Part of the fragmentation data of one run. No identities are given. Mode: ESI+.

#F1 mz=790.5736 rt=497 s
{86.065, 48}
{99.085, 21}
{104.078, 22}
{146.957, 183}
{184.052, 1000}
{185.055, 41}
{585.522, 80}
{586.532, 66}
{587.531, 27}
{607.508, 197}
{608.510, 48}
{610.523, 20}
{731.499, 509}
{732.505, 229}
{733.513, 150}
{734.519, 55}
{770.565, 39}
{787.584, 35}
{788.520, 21}
{788.578, 110}
{790.575, 331}

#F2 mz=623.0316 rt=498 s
{289.931, 52}
{291.929, 34}
{331.944, 78}
{339.183, 95}
{351.952, 81}
{393.963, 179}
{413.971, 112}
{415.968, 106}
{455.984, 148}
{457.978, 39}
{475.990, 177}
{477.987, 280}
{540.003, 751}
{541.006, 99}
{558.015, 241}
{559.017, 36}
{623.032, 1000}

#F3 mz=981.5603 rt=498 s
{128.122, 53}
{154.985, 36}
{163.048, 55}
{184.056, 51}
{184.866, 36}
{211.124, 42}
{286.970, 46}
{297.166, 51}
{325.200, 41}
{341.206, 35}
{375.193, 41}
{381.143, 36}
{387.158, 34}
{444.187, 36}
{561.330, 38}
{623.404, 66}
{624.409, 48}
{625.425, 36}
{626.412, 36}
{627.449, 46}
{653.315, 42}
{667.297, 34}
{674.239, 33}
{674.437, 34}
{679.329, 37}
{731.362, 90}
{731.501, 36}
{732.507, 50}
{783.531, 34}
{790.571, 42}
{840.491, 47}
{977.630, 83}
{978.652, 97}
{979.585, 73}
{979.681, 153}
{981.559, 1000}

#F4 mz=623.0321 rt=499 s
{125.964, 45}
{269.922, 39}
{287.933, 41}
{289.931, 72}
{331.944, 108}
{339.183, 145}
{351.952, 84}
{353.947, 44}
{354.932, 39}
{393.963, 184}
{413.971, 116}
{415.968, 129}
{455.983, 197}
{457.977, 74}
{475.989, 190}
{477.986, 326}
{478.980, 41}
{540.004, 923}
{541.010, 92}
{558.015, 279}
{559.021, 46}
{623.031, 1000}

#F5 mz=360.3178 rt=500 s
{103.023, 38}
{105.039, 1000}
{106.042, 51}
{122.069, 128}
{256.248, 28}
{360.319, 316}

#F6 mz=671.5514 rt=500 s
{99.010, 32}
{133.076, 34}
{135.090, 38}
{147.989, 46}
{184.053, 32}
{245.211, 31}
{262.238, 596}
{263.243, 102}
{264.253, 69}
{284.284, 50}
{308.285, 174}
{309.286, 81}
{339.185, 136}
{340.195, 56}
{341.199, 99}
{353.192, 40}
{355.179, 99}
{357.193, 50}
{362.339, 41}
{371.169, 43}
{373.185, 31}
{500.476, 31}
{528.512, 881}
{529.517, 384}
{530.525, 199}
{531.530, 36}
{546.521, 1000}
{547.523, 544}
{548.537, 272}
{549.534, 37}
{611.425, 101}
{653.533, 31}
{668.585, 69}
{669.418, 124}
{669.521, 41}
{669.592, 36}

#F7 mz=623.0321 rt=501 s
{269.922, 36}
{289.933, 56}
{290.918, 35}
{291.927, 45}
{331.945, 89}
{339.184, 64}
{351.953, 105}
{353.946, 43}
{373.957, 43}
{393.963, 176}
{395.958, 37}
{413.972, 114}
{415.966, 117}
{455.984, 155}
{457.979, 44}
{475.988, 186}
{477.986, 354}
{478.983, 40}
{540.004, 838}
{541.005, 113}
{558.016, 284}
{623.031, 1000}

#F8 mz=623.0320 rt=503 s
{289.929, 62}
{331.943, 90}
{339.183, 79}
{351.949, 68}
{353.946, 41}
{373.955, 37}
{393.963, 169}
{413.969, 116}
{415.968, 95}
{455.984, 143}
{457.980, 54}
{475.990, 153}
{477.985, 321}
{540.003, 806}
{541.006, 87}
{558.016, 266}
{623.031, 1000}

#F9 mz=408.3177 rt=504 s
{121.073, 70}
{135.053, 58}
{207.097, 64}
{237.090, 80}
{250.160, 52}
{265.126, 61}
{279.195, 65}
{285.171, 51}
{293.286, 239}
{294.281, 85}
{335.332, 83}
{336.177, 57}
{349.350, 267}
{351.166, 55}
{405.414, 1000}
{406.319, 165}
{406.416, 753}
{408.313, 71}

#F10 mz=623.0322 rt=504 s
{289.929, 52}
{331.944, 110}
{339.184, 75}
{351.952, 80}
{352.937, 41}
{353.945, 38}
{393.964, 188}
{413.970, 108}
{415.967, 124}
{455.982, 148}
{457.979, 43}
{475.990, 178}
{477.985, 281}
{540.005, 777}
{541.009, 88}
{558.014, 294}
{623.032, 1000}

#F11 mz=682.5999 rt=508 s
{84.995, 118}
{131.059, 27}
{135.090, 24}
{144.076, 26}
{161.075, 31}
{169.081, 25}
{187.091, 27}
{213.110, 34}
{255.154, 23}
{265.240, 40}
{269.155, 22}
{329.201, 38}
{339.186, 44}
{339.243, 28}
{343.181, 22}
{353.199, 48}
{355.178, 33}
{367.279, 87}
{367.307, 55}
{369.196, 493}
{370.198, 105}
{387.208, 55}
{399.209, 25}
{426.350, 28}
{429.219, 246}
{430.228, 37}
{619.513, 24}
{621.408, 103}
{622.416, 75}
{623.412, 30}
{679.417, 32}
{679.461, 42}
{679.569, 22}
{680.418, 25}
{680.581, 48}
{682.599, 1000}

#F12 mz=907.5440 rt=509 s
{104.077, 5}
{184.052, 17}
{207.979, 17}
{313.266, 6}
{314.266, 6}
{365.098, 5}
{390.022, 12}
{491.263, 6}
{497.312, 5}
{587.231, 5}
{587.537, 6}
{651.297, 30}
{652.300, 14}
{659.362, 66}
{660.369, 24}
{661.366, 10}
{707.497, 6}
{745.496, 16}
{746.499, 14}
{767.463, 6}
{851.571, 6}
{892.608, 9}
{904.707, 11}
{905.583, 8}
{905.725, 6}
{907.544, 1000}

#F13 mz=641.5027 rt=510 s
{84.994, 31}
{95.053, 58}
{97.068, 34}
{105.040, 36}
{109.072, 94}
{123.089, 47}
{131.059, 39}
{243.193, 62}
{256.251, 35}
{260.222, 343}
{261.228, 72}
{262.239, 137}
{264.255, 52}
{280.251, 146}
{323.190, 42}
{325.203, 88}
{327.219, 56}
{334.300, 195}
{335.305, 66}
{339.183, 48}
{341.200, 91}
{355.182, 47}
{359.213, 34}
{388.197, 52}
{498.462, 789}
{499.467, 321}
{500.476, 238}
{501.483, 61}
{502.495, 93}
{516.476, 1000}
{517.478, 339}
{518.488, 232}
{519.495, 88}
{520.504, 129}
{623.491, 50}
{639.411, 78}

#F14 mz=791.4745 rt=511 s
{86.063, 10}
{124.973, 10}
{146.957, 30}
{184.052, 415}
{243.071, 16}
{515.257, 145}
{516.266, 32}
{517.272, 119}
{518.276, 54}
{519.279, 9}
{585.525, 15}
{607.507, 23}
{731.500, 72}
{732.504, 23}
{733.515, 22}
{788.586, 13}
{789.522, 11}
{791.473, 1000}

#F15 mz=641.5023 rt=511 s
{81.035, 59}
{95.053, 86}
{97.069, 44}
{109.071, 114}
{121.072, 44}
{123.089, 51}
{126.005, 47}
{145.077, 41}
{165.138, 46}
{260.221, 283}
{261.225, 71}
{262.239, 193}
{264.253, 89}
{280.251, 81}
{283.251, 43}
{325.207, 113}
{327.218, 91}
{334.300, 232}
{335.305, 62}
{339.183, 78}
{341.198, 133}
{343.212, 43}
{355.178, 76}
{357.198, 56}
{388.193, 44}
{498.465, 842}
{499.465, 256}
{500.478, 263}
{501.487, 84}
{502.496, 123}
{516.475, 1000}
{517.476, 407}
{518.490, 262}
{519.493, 47}
{520.506, 91}
{639.426, 114}

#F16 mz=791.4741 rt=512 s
{86.062, 21}
{104.075, 17}
{146.957, 43}
{184.052, 766}
{243.069, 20}
{515.259, 177}
{516.263, 60}
{517.274, 196}
{518.276, 45}
{585.525, 17}
{607.508, 31}
{608.510, 17}
{731.500, 111}
{732.506, 45}
{733.512, 34}
{788.572, 17}
{789.555, 23}
{791.474, 1000}

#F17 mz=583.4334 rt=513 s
{91.021, 226}
{95.052, 258}
{107.057, 501}
{119.058, 708}
{121.074, 355}
{133.074, 628}
{135.090, 621}
{143.059, 402}
{145.077, 440}
{147.091, 377}
{149.109, 331}
{157.079, 302}
{159.091, 414}
{161.112, 219}
{163.087, 394}
{171.094, 236}
{173.109, 241}
{177.067, 331}
{184.868, 384}
{194.090, 219}
{197.115, 404}
{223.130, 260}
{231.193, 324}
{243.191, 251}
{261.171, 221}
{267.159, 343}
{282.270, 255}
{329.204, 263}
{331.182, 397}
{357.206, 243}
{543.239, 270}
{558.028, 333}
{580.601, 630}
{581.414, 574}
{581.601, 246}
{583.436, 1000}

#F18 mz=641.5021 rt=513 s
{95.053, 91}
{107.054, 43}
{109.071, 158}
{123.088, 75}
{133.073, 51}
{243.196, 60}
{256.250, 39}
{260.222, 357}
{261.227, 84}
{262.239, 254}
{263.239, 61}
{264.255, 114}
{280.251, 186}
{325.202, 122}
{326.206, 37}
{327.219, 81}
{334.298, 172}
{335.304, 76}
{339.182, 147}
{340.190, 46}
{341.198, 188}
{355.178, 45}
{357.191, 83}
{359.207, 39}
{498.463, 786}
{499.466, 292}
{500.480, 459}
{501.483, 65}
{502.498, 101}
{516.474, 1000}
{517.478, 383}
{518.489, 361}
{519.494, 154}
{520.508, 139}
{623.491, 68}
{639.409, 136}

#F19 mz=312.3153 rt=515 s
{121.069, 50}
{124.086, 32}
{129.039, 36}
{131.060, 32}
{145.073, 50}
{157.038, 38}
{197.114, 40}
{201.070, 40}
{211.052, 31}
{237.097, 50}
{268.284, 111}
{310.301, 60}
{312.315, 1000}

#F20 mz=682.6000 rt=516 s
{84.995, 124}
{97.067, 25}
{109.071, 24}
{111.050, 13}
{111.088, 12}
{117.041, 16}
{135.089, 24}
{137.104, 13}
{144.075, 14}
{151.087, 13}
{165.067, 12}
{247.228, 19}
{265.238, 12}
{269.161, 15}
{297.197, 12}
{325.206, 16}
{337.169, 14}
{339.181, 14}
{339.241, 38}
{353.197, 54}
{355.182, 18}
{367.274, 54}
{368.278, 25}
{369.193, 27}
{371.213, 13}
{426.347, 25}
{429.216, 12}
{430.230, 12}
{556.460, 15}
{557.475, 19}
{574.484, 30}
{679.457, 37}
{679.571, 22}
{680.458, 24}
{680.584, 58}
{682.599, 1000}

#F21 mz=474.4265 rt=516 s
{137.069, 33}
{165.068, 1000}
{166.073, 145}
{179.088, 21}
{184.867, 21}
{365.179, 23}
{417.366, 25}

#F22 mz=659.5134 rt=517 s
{96.049, 22}
{119.058, 21}
{126.003, 56}
{193.100, 33}
{245.210, 48}
{262.238, 670}
{263.242, 124}
{264.252, 20}
{274.240, 27}
{278.235, 43}
{280.255, 26}
{292.251, 57}
{296.246, 180}
{297.248, 30}
{325.203, 40}
{326.209, 55}
{339.180, 52}
{341.202, 46}
{350.295, 61}
{355.180, 35}
{356.187, 150}
{357.195, 74}
{358.204, 22}
{359.211, 32}
{486.466, 68}
{487.472, 29}
{498.467, 62}
{516.475, 736}
{517.478, 302}
{518.486, 64}
{531.302, 24}
{534.486, 1000}
{535.490, 358}
{536.493, 70}
{641.505, 28}
{657.418, 65}

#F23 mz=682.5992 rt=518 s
{84.995, 123}
{121.073, 28}
{129.975, 24}
{144.079, 35}
{147.093, 23}
{147.990, 80}
{239.223, 18}
{255.147, 16}
{257.233, 33}
{283.179, 18}
{325.199, 29}
{333.194, 17}
{334.204, 53}
{339.242, 22}
{353.200, 27}
{354.199, 18}
{367.277, 67}
{368.284, 27}
{369.196, 39}
{383.210, 17}
{405.122, 23}
{426.351, 19}
{428.234, 42}
{429.218, 63}
{430.225, 24}
{556.468, 196}
{557.468, 78}
{574.478, 192}
{575.484, 75}
{623.417, 23}
{679.446, 34}
{679.575, 21}
{680.431, 17}
{680.469, 25}
{680.582, 45}
{682.600, 1000}

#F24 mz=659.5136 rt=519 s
{95.054, 30}
{119.058, 25}
{126.004, 47}
{138.005, 33}
{193.099, 25}
{245.212, 60}
{262.238, 722}
{263.242, 147}
{266.234, 25}
{274.239, 44}
{278.235, 56}
{292.251, 56}
{296.246, 199}
{297.250, 34}
{325.204, 82}
{326.211, 78}
{327.213, 29}
{350.297, 59}
{355.180, 35}
{356.187, 191}
{357.193, 99}
{486.463, 86}
{487.473, 24}
{498.463, 73}
{499.468, 25}
{516.475, 851}
{517.479, 336}
{518.482, 53}
{534.486, 1000}
{535.489, 386}
{536.493, 58}
{641.500, 26}
{657.428, 22}

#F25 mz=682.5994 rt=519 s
{84.994, 84}
{123.088, 25}
{129.975, 60}
{137.034, 22}
{144.077, 45}
{147.988, 131}
{165.067, 49}
{239.219, 27}
{257.234, 19}
{275.246, 23}
{301.168, 19}
{331.216, 20}
{333.193, 30}
{334.201, 102}
{335.202, 23}
{339.244, 34}
{353.201, 76}
{367.275, 64}
{368.281, 31}
{369.194, 26}
{426.351, 34}
{428.237, 51}
{429.222, 29}
{554.510, 24}
{555.510, 24}
{556.467, 368}
{557.470, 110}
{558.479, 24}
{574.480, 341}
{575.482, 136}
{576.485, 30}
{679.458, 37}
{679.572, 36}
{680.473, 28}
{680.570, 49}
{682.600, 1000}

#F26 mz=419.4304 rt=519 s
{123.050, 6}
{184.866, 6}
{185.119, 5}
{209.058, 5}
{293.282, 97}
{294.284, 16}
{299.168, 6}
{343.184, 8}
{349.350, 105}
{350.350, 21}
{361.189, 6}
{363.367, 77}
{364.367, 22}
{405.287, 5}
{417.303, 8}
{419.430, 1000}

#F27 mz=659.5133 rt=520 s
{95.052, 32}
{119.057, 26}
{126.004, 55}
{193.099, 26}
{245.211, 48}
{262.238, 782}
{263.242, 168}
{272.244, 22}
{274.240, 43}
{278.235, 50}
{280.250, 31}
{292.252, 57}
{296.247, 204}
{297.248, 38}
{325.203, 24}
{326.210, 20}
{350.297, 78}
{355.179, 30}
{356.187, 120}
{357.191, 46}
{486.463, 100}
{487.469, 36}
{498.462, 68}
{499.471, 31}
{516.475, 898}
{517.478, 345}
{518.482, 67}
{534.486, 1000}
{535.490, 393}
{536.492, 74}
{641.503, 23}
{657.430, 37}

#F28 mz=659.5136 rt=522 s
{126.004, 49}
{133.075, 23}
{138.004, 28}
{245.211, 71}
{262.239, 762}
{263.242, 141}
{274.240, 32}
{278.236, 39}
{292.253, 44}
{296.246, 186}
{297.251, 32}
{325.203, 63}
{350.297, 66}
{356.187, 30}
{357.194, 25}
{369.197, 73}
{429.218, 33}
{486.465, 68}
{487.465, 32}
{498.463, 78}
{516.475, 926}
{517.478, 369}
{518.483, 73}
{534.486, 1000}
{535.489, 397}
{536.493, 78}
{641.500, 39}
{657.434, 335}

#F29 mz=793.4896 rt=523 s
{184.052, 1000}
{185.057, 41}
{517.275, 106}
{518.279, 34}
{731.496, 21}
{790.577, 25}
{793.489, 391}

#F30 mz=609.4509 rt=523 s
{91.021, 218}
{95.052, 151}
{119.054, 126}
{121.071, 290}
{129.040, 128}
{133.072, 176}
{135.091, 240}
{146.078, 135}
{147.091, 301}
{149.109, 250}
{159.094, 344}
{161.109, 286}
{170.084, 141}
{175.126, 247}
{177.105, 141}
{184.054, 191}
{185.111, 207}
{199.127, 177}
{201.146, 170}
{227.167, 166}
{237.056, 323}
{241.182, 298}
{257.175, 142}
{259.190, 185}
{282.264, 125}
{327.215, 123}
{333.232, 341}
{335.258, 128}
{339.185, 197}
{355.178, 1000}
{356.181, 266}
{357.193, 214}
{591.448, 131}
{607.377, 301}
{607.432, 336}
{607.530, 168}

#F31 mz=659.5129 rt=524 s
{95.053, 23}
{97.070, 21}
{126.004, 33}
{138.006, 27}
{245.212, 64}
{262.239, 683}
{263.241, 133}
{264.248, 21}
{272.246, 21}
{274.239, 32}
{278.235, 45}
{280.249, 31}
{290.235, 20}
{292.252, 64}
{296.246, 201}
{297.249, 35}
{325.205, 54}
{341.198, 21}
{350.297, 61}
{355.179, 29}
{356.186, 22}
{357.190, 23}
{369.196, 26}
{370.245, 22}
{486.462, 79}
{487.469, 22}
{498.466, 59}
{516.475, 850}
{517.479, 322}
{518.481, 62}
{534.486, 1000}
{535.490, 376}
{536.492, 75}
{641.502, 31}
{657.436, 149}

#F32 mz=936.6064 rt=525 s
{81.034, 9}
{123.089, 8}
{184.052, 10}
{283.010, 25}
{330.145, 7}
{335.248, 8}
{341.191, 9}
{341.295, 7}
{477.293, 6}
{518.495, 17}
{566.550, 9}
{575.398, 8}
{612.510, 7}
{631.439, 7}
{679.568, 23}
{680.583, 7}
{681.574, 11}
{757.534, 7}
{765.523, 7}
{767.478, 19}
{768.465, 14}
{793.495, 29}
{794.489, 16}
{795.503, 10}
{796.499, 8}
{796.558, 11}
{798.535, 8}
{932.791, 8}
{933.502, 12}
{933.595, 20}
{933.675, 8}
{933.741, 8}
{934.551, 11}
{934.614, 11}
{934.767, 7}
{936.607, 1000}

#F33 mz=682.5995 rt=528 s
{84.995, 85}
{129.976, 21}
{133.073, 13}
{144.078, 31}
{145.078, 14}
{147.989, 25}
{149.110, 21}
{175.051, 17}
{239.220, 20}
{249.096, 12}
{257.230, 17}
{265.237, 22}
{269.160, 17}
{311.214, 15}
{325.214, 18}
{339.244, 36}
{340.250, 19}
{353.200, 137}
{354.205, 20}
{367.276, 76}
{368.280, 12}
{369.193, 49}
{370.206, 16}
{375.113, 19}
{424.243, 13}
{429.215, 29}
{556.470, 110}
{557.473, 46}
{574.479, 143}
{575.482, 43}
{623.435, 16}
{624.432, 14}
{679.419, 12}
{679.569, 13}
{680.577, 52}
{682.600, 1000}

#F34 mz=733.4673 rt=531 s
{71.051, 31}
{95.053, 32}
{97.068, 21}
{105.039, 22}
{119.058, 21}
{135.097, 27}
{175.130, 24}
{182.036, 27}
{184.052, 556}
{185.056, 49}
{186.056, 24}
{203.160, 35}
{307.284, 25}
{321.304, 60}
{339.271, 27}
{361.266, 162}
{362.266, 32}
{369.196, 194}
{370.199, 35}
{376.294, 51}
{387.213, 29}
{428.369, 104}
{429.219, 105}
{429.373, 41}
{430.218, 36}
{432.319, 43}
{449.262, 29}
{611.541, 32}
{673.437, 63}
{679.460, 23}
{730.597, 68}
{731.458, 39}
{731.490, 41}
{731.525, 35}
{731.600, 31}
{733.468, 1000}

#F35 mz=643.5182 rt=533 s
{95.053, 24}
{109.072, 30}
{119.058, 21}
{121.072, 22}
{133.074, 28}
{147.090, 30}
{245.210, 34}
{256.249, 33}
{262.239, 601}
{263.243, 111}
{264.253, 45}
{280.251, 206}
{281.253, 49}
{325.199, 21}
{327.220, 21}
{334.301, 43}
{339.185, 33}
{341.200, 73}
{342.202, 26}
{357.193, 21}
{500.480, 951}
{501.485, 345}
{502.493, 118}
{518.491, 1000}
{519.494, 373}
{520.500, 106}
{522.524, 29}
{625.505, 35}
{640.524, 24}
{641.426, 74}
{641.525, 23}

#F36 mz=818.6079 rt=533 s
{85.067, 32}
{86.063, 82}
{146.957, 324}
{184.053, 726}
{333.227, 22}
{334.235, 24}
{353.258, 24}
{490.157, 21}
{517.272, 179}
{518.278, 59}
{543.295, 75}
{544.296, 43}
{591.496, 127}
{592.502, 48}
{613.555, 164}
{614.560, 69}
{615.570, 24}
{635.536, 288}
{636.538, 172}
{637.541, 55}
{757.511, 70}
{758.524, 43}
{759.535, 1000}
{760.536, 479}
{761.538, 161}
{762.478, 24}
{762.540, 32}
{763.517, 22}
{814.631, 40}
{815.553, 29}
{815.627, 196}
{816.614, 100}
{818.607, 727}

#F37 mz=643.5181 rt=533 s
{83.052, 23}
{95.053, 30}
{97.069, 22}
{109.070, 27}
{119.057, 28}
{126.004, 24}
{133.075, 32}
{245.212, 43}
{256.249, 43}
{262.239, 646}
{263.241, 132}
{264.250, 21}
{280.250, 260}
{281.255, 53}
{334.301, 54}
{500.480, 1000}
{501.483, 380}
{502.489, 88}
{518.491, 983}
{519.494, 384}
{520.498, 91}
{522.521, 21}
{625.507, 49}
{641.428, 23}

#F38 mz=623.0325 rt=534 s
{262.239, 37}
{289.931, 48}
{331.944, 71}
{351.952, 50}
{393.964, 135}
{413.971, 90}
{415.966, 90}
{455.984, 126}
{457.978, 45}
{475.991, 143}
{477.986, 271}
{540.005, 739}
{541.008, 82}
{558.015, 247}
{623.032, 1000}

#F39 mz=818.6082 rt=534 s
{86.063, 77}
{87.064, 27}
{119.056, 26}
{141.139, 21}
{146.957, 309}
{184.052, 633}
{185.055, 38}
{259.152, 22}
{517.275, 356}
{518.275, 74}
{519.284, 21}
{543.291, 140}
{544.296, 27}
{591.497, 92}
{592.501, 34}
{613.552, 180}
{614.561, 90}
{633.521, 33}
{635.537, 346}
{636.539, 130}
{637.552, 51}
{687.478, 37}
{757.518, 85}
{758.524, 60}
{759.532, 1000}
{760.537, 542}
{761.542, 107}
{814.624, 43}
{815.628, 206}
{816.596, 98}
{816.619, 97}
{818.608, 778}

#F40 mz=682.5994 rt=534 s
{84.994, 133}
{95.053, 20}
{123.089, 19}
{144.077, 42}
{157.026, 14}
{169.974, 20}
{237.201, 19}
{265.242, 15}
{269.161, 24}
{283.170, 14}
{297.194, 28}
{339.243, 61}
{353.202, 30}
{354.203, 17}
{355.178, 20}
{367.276, 102}
{368.282, 16}
{369.194, 85}
{370.198, 23}
{381.187, 15}
{387.206, 22}
{426.354, 15}
{429.220, 33}
{430.222, 15}
{556.466, 30}
{574.477, 47}
{575.486, 18}
{623.431, 26}
{624.436, 15}
{625.444, 72}
{626.451, 36}
{679.460, 14}
{679.579, 17}
{680.465, 22}
{680.582, 43}
{682.599, 1000}

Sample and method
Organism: Sarcophyton glaucum
MS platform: maXis
Setting: Short Drop-Off
Material: soft coral crude extract
Method: C18 reverse phase, ESI positive, maXis
Extract: dichloromethane-methanol (1:1)
Strain: S. glaucum clade F
Latitude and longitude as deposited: 7.27 N, 134.53 E
Study: Sarcophyton coral samples from Palau
Keywords: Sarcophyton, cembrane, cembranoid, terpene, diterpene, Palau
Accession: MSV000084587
